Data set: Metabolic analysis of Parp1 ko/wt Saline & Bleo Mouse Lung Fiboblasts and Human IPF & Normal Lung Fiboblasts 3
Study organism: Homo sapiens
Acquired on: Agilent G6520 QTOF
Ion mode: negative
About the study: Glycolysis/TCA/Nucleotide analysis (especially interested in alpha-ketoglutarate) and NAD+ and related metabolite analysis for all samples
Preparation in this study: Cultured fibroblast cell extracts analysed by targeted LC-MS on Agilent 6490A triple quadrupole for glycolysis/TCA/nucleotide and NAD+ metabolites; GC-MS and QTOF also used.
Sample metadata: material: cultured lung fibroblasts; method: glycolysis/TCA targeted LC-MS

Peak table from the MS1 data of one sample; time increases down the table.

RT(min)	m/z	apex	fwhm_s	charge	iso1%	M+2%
2.18	789.564	1.1e3	8	-	-	-
2.18	544.447	9.8e2	24	-	-	-
2.18	447.191	9.4e2	35	-	-	-
2.18	297.046	8.3e2	8	-	-	-
2.18	687.538	7.8e2	25	-	-	-
2.18	725.532	7.4e2	35	-	-	-
2.18	629.494	6.0e2	16	-	-	-
2.18	186.116	5.8e2	11	-	-	-
2.20	580.357	1.1e3	38	-	-	-
2.20	389.292	1.0e3	15	-	-	-
2.20	537.505	1.0e3	26	-	-	-
2.20	806.573	9.4e2	21	1	57	-
2.20	776.559	9.3e2	9	1	66	-
2.20	551.521	9.3e2	28	-	-	-
2.20	871.672	7.4e2	16	-	-	-
2.20	576.489	6.6e2	27	-	-	-
2.21	299.004	1.0e3	16	-	-	-
2.21	303.230	8.3e2	30	-	-	-
2.21	668.573	6.3e2	28	-	-	-
2.21	186.972	5.9e2	27	-	-	-
2.21	692.618	5.8e2	24	-	-	-
2.23	598.521	1.1e3	14	-	-	-
2.23	305.024	1.1e3	11	-	-	-
2.23	830.585	1.0e3	28	1	51	-
2.23	838.558	1.0e3	31	1	62	-
2.23	759.568	8.4e2	26	-	-	-
2.23	815.554	7.9e2	28	-	-	-
2.23	187.101	6.2e2	17	-	-	-
2.23	733.549	6.1e2	12	-	-	-
2.23	892.602	5.6e2	30	-	-	-
2.25	654.554	9.9e2	39	1	64	-
2.25	415.302	9.0e2	8	-	-	-
2.25	738.534	8.1e2	16	-	-	-
2.25	832.600	8.0e2	31	-	-	-
2.25	174.988	7.1e2	15	-	-	-
2.25	223.177	6.9e2	20	-	-	-
2.25	116.071	6.7e2	27	-	-	-
2.26	684.592	1.4e3	39	1	51	29
2.26	312.289	1.4e3	28	-	-	-
2.26	558.463	8.7e2	24	-	-	-
2.26	243.179	7.8e2	19	-	-	-
2.26	644.596	6.9e2	22	-	-	-
2.26	534.488	6.3e2	16	-	-	-
2.26	317.097	5.9e2	9	-	-	-
2.26	698.548	5.7e2	10	-	-	-
2.28	778.558	1.1e3	23	-	-	-
2.28	401.327	5.8e2	17	-	-	-
2.28	167.065	5.5e2	14	-	-	-
2.30	821.575	1.2e3	10	-	-	-
2.30	221.154	1.1e3	35	-	-	-
2.30	193.050	8.4e2	11	-	-	-
2.30	131.034	8.3e2	20	-	-	-
2.30	386.819	5.7e2	20	-	-	-
2.31	240.162	1.3e3	36	-	-	-
2.31	285.098	8.2e2	19	-	-	-
2.31	304.065	6.7e2	15	-	-	-
2.31	166.041	5.8e2	24	-	-	-
2.33	178.086	8.0e2	29	-	-	-
2.33	283.052	7.6e2	18	-	-	-
2.33	846.330	6.0e2	10	-	-	-
2.35	150.932	1.0e3	9	-	-	-
2.35	267.103	8.4e2	17	-	-	-
2.35	422.149	5.8e2	10	-	-	-
2.36	336.325	8.0e2	19	-	-	-
2.36	646.612	7.7e2	28	-	-	-
2.36	653.536	7.0e2	16	-	-	-
2.38	215.164	9.7e2	21	-	-	-
2.38	174.992	7.1e2	17	-	-	-
2.38	390.821	5.8e2	9	-	-	-
2.40	423.141	8.5e2	27	-	-	-
2.40	176.986	7.9e2	11	-	-	-
2.41	738.526	7.3e2	13	-	-	-
2.41	317.102	6.9e2	9	-	-	-
2.41	352.856	6.3e2	27	-	-	-
2.43	240.060	1.1e3	31	-	-	-
2.43	261.060	1.0e3	30	-	-	-
2.43	127.050	7.9e2	19	-	-	-
2.43	822.576	7.2e2	10	-	-	-
2.45	843.577	7.3e2	13	-	-	-
2.45	701.526	6.3e2	17	-	-	-
2.45	558.464	5.9e2	9	-	-	-
2.46	149.008	8.5e2	28	-	-	-
2.46	171.100	7.4e2	32	-	-	-
2.46	219.038	6.8e2	8	-	-	-
2.48	193.052	7.5e2	9	-	-	-
2.48	594.511	6.2e2	10	-	-	-
2.50	218.031	1.4e3	19	-	-	-
2.50	211.086	1.2e3	9	-	-	-
2.50	91.022	8.9e2	28	-	-	-
2.50	279.232	8.4e2	56	-	-	-
2.50	314.077	8.2e2	26	-	-	-
2.50	388.818	7.5e2	31	-	-	-
2.51	176.990	1.2e3	15	-	-	-
2.51	125.044	1.1e3	9	-	-	-
2.51	1034.989	8.5e2	57	-	-	-
2.51	340.990	6.0e2	19	-	-	-
2.51	187.100	6.0e2	10	-	-	-
2.53	357.930	1.2e3	46	-	-	-
2.53	127.051	1.1e3	15	-	-	-
2.53	449.174	8.5e2	13	-	-	-
2.53	347.009	8.3e2	49	-	-	-
2.53	703.537	7.7e2	8	-	-	-
2.53	166.040	7.1e2	9	-	-	-
2.53	167.070	6.5e2	11	-	-	-
2.53	354.852	5.6e2	9	-	-	-
2.55	165.979	8.2e2	13	-	-	-
2.55	840.003	6.7e2	20	-	-	-
2.55	282.053	6.3e2	11	-	-	-
2.55	1005.013	6.2e2	52	-	-	-
2.55	269.243	6.0e2	6	-	-	-
2.56	304.061	1.3e3	12	-	-	-
2.56	575.486	9.7e2	9	-	-	-
2.56	593.977	8.9e2	23	-	-	-
2.56	303.070	8.1e2	8	-	-	-
2.56	247.044	7.0e2	12	-	-	-
2.58	241.090	1.3e3	8	-	-	-
2.58	884.009	9.8e2	18	-	-	-
2.58	968.995	9.0e2	15	-	-	-
2.58	265.062	7.5e2	6	-	-	-
2.58	656.567	6.7e2	14	-	-	-
2.60	1007.998	1.2e3	89	-	-	-
2.60	388.154	9.7e2	13	-	-	-
2.60	219.043	8.3e2	41	-	-	-
2.60	828.988	8.2e2	42	-	-	-
2.61	969.002	9.2e2	32	-	-	-
2.61	469.945	8.3e2	38	-	-	-
2.63	152.044	7.1e2	13	-	-	-
2.63	236.178	6.7e2	13	-	-	-
2.63	303.112	5.7e2	7	-	-	-
2.65	793.558	1.5e3	4	-	-	-
2.65	817.577	1.5e3	8	-	-	-
2.65	556.319	1.3e3	11	-	-	-
2.65	804.580	1.1e3	12	1	66	-
2.65	322.189	1.0e3	12	-	-	-
2.65	759.565	8.6e2	8	-	-	-
2.65	532.298	6.2e2	12	-	-	-
2.65	226.179	6.1e2	7	-	-	-
2.65	871.678	6.1e2	11	1	86	-
2.66	845.623	1.5e3	6	-	-	-
2.66	734.534	1.5e3	7	-	-	-
2.66	530.298	1.5e3	12	-	-	-
2.66	580.359	1.5e3	9	1	41	-
2.66	842.584	1.4e3	10	-	-	-
2.66	999.019	1.2e3	16	-	-	-
2.66	603.959	1.2e3	47	-	-	-
2.66	757.981	1.0e3	25	-	-	-
2.66	183.004	1.0e3	56	-	-	-
2.66	735.528	9.9e2	11	-	-	-
2.66	871.690	9.1e2	11	1	58	-
2.66	552.329	8.6e2	11	-	-	-
2.66	528.285	8.3e2	10	-	-	-
2.66	351.205	8.2e2	16	-	-	-
2.66	558.317	7.3e2	5	-	-	-
2.66	1006.983	6.2e2	22	-	-	-
2.66	924.043	5.7e2	30	-	-	-
2.66	867.001	5.6e2	6	-	-	-
2.68	846.624	1.5e3	8	1	73	-
2.68	264.161	1.5e3	6	-	-	-
2.68	840.577	1.4e3	9	-	-	-
2.68	116.971	1.4e3	53	-	-	-
2.68	796.022	1.4e3	31	-	-	-
2.68	1046.007	1.3e3	66	1	35	-
2.68	582.375	9.9e2	9	-	-	-
2.68	884.004	9.3e2	39	-	-	-
2.68	171.055	6.9e2	22	-	-	-
2.68	830.595	5.7e2	10	-	-	-
2.70	371.105	1.1e3	11	-	-	-
2.70	129.092	8.4e2	16	-	-	-
2.70	265.154	6.7e2	26	-	-	-
2.70	780.548	6.5e2	14	-	-	-
2.70	107.048	6.3e2	14	-	-	-
2.70	832.608	5.6e2	11	-	-	-
2.71	739.531	1.5e3	12	-	-	-
2.71	356.103	1.1e3	5	-	-	-
2.71	377.155	8.9e2	12	-	-	-
2.71	317.101	8.8e2	14	-	-	-
2.71	193.056	7.0e2	12	-	-	-
2.71	267.088	6.5e2	7	-	-	-
2.73	263.094	1.5e3	18	-	-	-
2.73	223.072	7.4e2	15	-	-	-
2.73	118.979	6.4e2	6	-	-	-
2.75	131.033	9.2e2	19	-	-	-
2.78	239.071	1.5e3	18	-	-	-
2.78	269.082	8.1e2	6	-	-	-
2.80	356.101	1.4e3	9	-	-	-
2.80	112.050	9.4e2	41	-	-	-
2.80	223.021	9.2e2	37	-	-	-
2.80	246.075	8.7e2	9	-	-	-
2.80	130.085	7.5e2	18	-	-	-
2.81	1176.234	1.6e3	23	-	-	-
2.81	734.514	1.1e3	11	-	-	-
2.81	305.246	1.1e3	42	-	-	-
2.81	303.232	1.0e3	63	-	-	-
2.81	1010.021	6.8e2	63	-	-	-
2.81	1092.139	6.4e2	23	-	-	-
2.81	182.075	5.9e2	15	-	-	-
2.81	92.927	5.9e2	46	-	-	-
2.83	172.957	1.3e3	34	-	-	-
2.83	760.523	1.2e3	17	-	-	-
2.83	171.100	8.2e2	14	-	-	-
2.83	984.984	6.5e2	7	-	-	-
2.85	137.036	8.8e2	20	-	-	-
2.85	267.093	7.1e2	21	-	-	-
2.86	779.570	1.1e3	15	-	-	-
2.86	698.515	9.7e2	15	-	-	-
2.86	712.501	6.7e2	15	-	-	-
2.86	180.059	6.3e2	27	-	-	-
2.86	672.495	5.8e2	19	-	-	-
2.88	211.129	1.3e3	22	-	-	-
2.88	730.537	8.8e2	33	-	-	-
2.88	111.020	6.9e2	26	-	-	-
2.88	397.153	5.9e2	9	-	-	-
2.90	688.501	1.2e3	10	-	-	-
2.90	698.508	1.1e3	8	-	-	-
2.90	433.126	9.1e2	13	-	-	-
2.90	122.030	6.7e2	18	-	-	-
2.90	473.215	5.9e2	12	-	-	-
2.91	688.492	1.4e3	11	1	56	-
2.91	269.078	9.8e2	16	-	-	-
2.91	328.095	6.0e2	13	-	-	-
2.93	501.192	8.2e2	22	-	-	-
2.95	211.132	9.4e2	11	-	-	-
2.95	185.154	6.2e2	9	-	-	-
2.96	267.089	8.6e2	11	-	-	-
2.96	684.601	6.5e2	12	-	-	-
2.98	193.052	1.2e3	23	-	-	-
2.98	209.070	6.3e2	24	-	-	-
3.00	994.028	7.6e2	102	-	-	-
3.00	387.013	6.2e2	15	-	-	-
3.01	131.035	9.2e2	43	-	-	-
3.01	227.072	6.2e2	9	-	-	-
3.03	129.090	1.1e3	12	-	-	-
3.03	1006.976	6.3e2	18	-	-	-
3.03	116.073	6.2e2	55	-	-	-
3.03	703.536	6.1e2	7	-	-	-
3.03	165.069	6.0e2	8	-	-	-
3.05	183.067	1.3e3	14	-	-	-
3.05	377.085	6.9e2	32	-	-	-
3.06	867.001	6.1e2	12	-	-	-
3.08	148.063	9.1e2	9	-	-	-
3.08	301.107	8.6e2	20	-	-	-
3.08	433.126	7.5e2	6	-	-	-
3.08	211.071	5.8e2	24	-	-	-
3.10	227.201	1.4e3	99	-	-	-
3.10	241.085	9.4e2	7	-	-	-
3.10	257.080	8.8e2	33	-	-	-
3.10	265.089	8.3e2	9	-	-	-
3.10	463.130	8.0e2	14	-	-	-
3.10	531.201	7.6e2	16	1	54	-
3.10	200.061	7.2e2	15	-	-	-
3.10	718.532	6.2e2	10	-	-	-
3.10	225.078	5.8e2	25	-	-	-
3.10	187.095	5.8e2	16	-	-	-
3.13	739.522	8.0e2	26	-	-	-
3.13	761.575	7.6e2	16	-	-	-
3.13	305.249	7.4e2	23	-	-	-
3.15	357.092	1.0e3	24	-	-	-
3.15	757.981	7.2e2	66	-	-	-
3.15	684.591	7.0e2	38	-	-	-
3.15	177.041	6.3e2	12	-	-	-
3.16	176.989	1.2e3	45	-	-	-
3.16	984.993	6.3e2	22	-	-	-
3.16	257.236	6.0e2	13	-	-	-
3.16	262.062	5.7e2	8	-	-	-
3.18	239.071	1.0e3	11	-	-	-
3.18	680.569	6.8e2	22	-	-	-
3.18	492.340	6.6e2	20	-	-	-
3.20	492.348	7.5e2	14	-	-	-
3.20	727.541	6.1e2	10	-	-	-
3.25	142.020	6.0e2	12	-	-	-
3.26	847.546	1.0e3	19	-	-	-
3.30	208.070	1.2e3	73	-	-	-
3.30	347.009	9.1e2	17	-	-	-
3.30	816.496	8.6e2	13	-	-	-
3.30	171.100	6.5e2	19	-	-	-
3.31	846.538	1.3e3	16	-	-	-
3.31	310.127	1.1e3	10	-	-	-
3.31	596.331	7.1e2	14	-	-	-
3.33	871.544	1.5e3	15	-	-	-
3.33	193.055	1.4e3	35	-	-	-
3.33	239.076	1.3e3	20	-	-	-
3.33	816.524	7.7e2	8	-	-	-
3.33	807.513	7.1e2	17	-	-	-
3.33	265.089	5.9e2	11	-	-	-
3.35	791.502	1.6e3	15	-	-	-
3.35	247.041	1.4e3	43	-	-	-
3.36	130.062	1.5e3	17	-	-	-
3.36	791.493	1.5e3	9	-	-	-
3.36	305.048	1.5e3	13	-	-	-
3.36	815.488	1.3e3	16	-	-	-
3.36	154.946	8.8e2	8	-	-	-
3.36	805.500	6.9e2	16	-	-	-
3.36	200.056	6.2e2	10	-	-	-
3.36	882.995	5.7e2	35	-	-	-
3.38	792.528	1.5e3	13	-	-	-
3.38	526.293	1.2e3	17	-	-	-
3.38	502.284	7.5e2	8	1	45	-
3.38	490.278	7.0e2	7	-	-	-
3.40	151.058	1.5e3	10	-	-	-
3.40	279.230	8.1e2	28	-	-	-
3.40	752.548	6.9e2	22	-	-	-
3.40	201.037	6.1e2	37	-	-	-
3.41	280.044	1.1e3	10	-	-	-
3.41	395.147	1.1e3	6	-	-	-
3.41	219.044	8.6e2	15	-	-	-
3.41	528.306	8.3e2	19	1	38	-
3.41	134.894	7.9e2	35	-	-	-
3.41	525.281	5.6e2	19	-	-	-
3.43	743.527	9.0e2	5	-	-	-
3.43	799.545	7.8e2	28	-	-	-
3.43	1036.052	6.4e2	7	-	-	-
3.43	225.079	5.7e2	7	-	-	-
3.43	1006.981	5.6e2	21	-	-	-
3.43	345.010	5.6e2	14	-	-	-
3.45	299.000	8.6e2	68	-	-	-
3.45	475.294	5.9e2	6	-	-	-
3.45	189.008	5.8e2	7	-	-	-
3.46	502.292	8.1e2	11	-	-	-
3.46	279.232	7.8e2	10	-	-	-
3.46	305.250	7.8e2	18	-	-	-
3.46	463.300	7.6e2	16	-	-	-
3.46	469.942	6.5e2	16	-	-	-
3.46	199.171	6.0e2	8	-	-	-
3.46	241.084	5.7e2	7	-	-	-
3.48	219.040	8.5e2	5	-	-	-
3.48	395.242	7.8e2	12	-	-	-
3.48	479.182	7.4e2	12	-	-	-
3.50	305.042	9.8e2	5	-	-	-
3.50	476.278	9.3e2	20	-	-	-
3.50	768.544	9.1e2	8	-	-	-
3.50	340.991	7.9e2	62	-	-	-
3.50	180.061	6.6e2	24	-	-	-
3.51	665.295	7.1e2	15	-	-	-
3.51	439.273	6.6e2	16	-	-	-
3.51	282.255	5.7e2	16	-	-	-
3.53	351.218	1.2e3	15	-	-	-
3.53	176.046	1.0e3	8	-	-	-
3.53	223.021	9.4e2	14	-	-	-
3.53	177.039	7.0e2	15	-	-	-
3.55	425.250	8.7e2	11	-	-	-
3.55	790.545	7.7e2	35	-	-	-
3.55	209.069	6.6e2	18	-	-	-
3.56	142.023	6.6e2	12	-	-	-
3.58	337.209	1.6e3	12	-	-	-
3.58	176.043	1.2e3	12	-	-	-
3.58	308.195	7.8e2	18	-	-	-
3.58	242.175	7.4e2	20	-	-	-
3.60	381.233	1.2e3	15	-	-	-
3.60	152.930	8.6e2	58	-	-	-
3.60	778.563	8.4e2	19	-	-	-
3.60	397.232	6.3e2	8	-	-	-
3.60	92.927	6.0e2	49	-	-	-
3.61	768.533	8.5e2	6	-	-	-
3.61	556.278	8.0e2	10	-	-	-
3.63	367.216	1.1e3	18	-	-	-
3.63	235.182	9.4e2	25	-	-	-
3.63	831.490	7.2e2	14	-	-	-
3.65	172.957	1.1e3	38	-	-	-
3.65	271.087	9.0e2	22	-	-	-
3.65	717.486	5.8e2	8	-	-	-
3.65	90.028	5.8e2	15	-	-	-
3.65	798.527	5.7e2	5	-	-	-
3.66	481.964	8.2e2	110	-	-	-
3.66	737.530	6.5e2	36	-	-	-
3.66	303.075	6.1e2	7	-	-	-
3.66	935.961	6.1e2	9	-	-	-
3.66	411.238	6.0e2	17	-	-	-
3.66	181.007	5.6e2	6	-	-	-
3.66	1079.996	5.6e2	6	-	-	-
3.68	397.225	1.0e3	17	-	-	-
3.68	223.019	7.4e2	15	-	-	-
3.68	805.477	6.9e2	38	-	-	-
3.70	323.189	1.6e3	19	-	-	-
3.70	134.896	9.2e2	15	-	-	-
3.70	305.246	7.5e2	14	-	-	-
3.70	493.320	6.4e2	14	-	-	-
3.70	387.018	5.9e2	5	-	-	-
3.71	176.044	1.1e3	20	-	-	-
3.71	743.506	8.5e2	21	-	-	-
3.71	793.517	6.8e2	16	-	-	-
3.71	479.302	6.6e2	9	-	-	-
3.71	778.554	6.3e2	7	-	-	-
3.75	395.386	7.7e2	19	-	-	-
3.75	768.535	6.3e2	9	-	-	-
3.75	225.078	6.2e2	12	-	-	-
3.75	350.206	6.2e2	8	-	-	-
3.75	304.060	5.9e2	9	-	-	-
3.76	199.169	9.6e2	82	-	-	-
3.76	382.375	7.3e2	18	-	-	-
3.76	290.110	6.6e2	8	-	-	-
3.76	271.090	6.1e2	26	-	-	-
3.76	313.162	6.0e2	5	-	-	-
3.78	341.198	8.0e2	16	-	-	-
3.78	1006.965	6.4e2	17	-	-	-
3.78	187.096	6.2e2	23	-	-	-
3.80	734.506	1.6e3	27	1	37	-
3.80	151.058	1.2e3	10	-	-	-
3.80	347.012	8.5e2	7	-	-	-
3.80	763.535	6.4e2	25	-	-	-
3.83	129.090	8.8e2	7	-	-	-
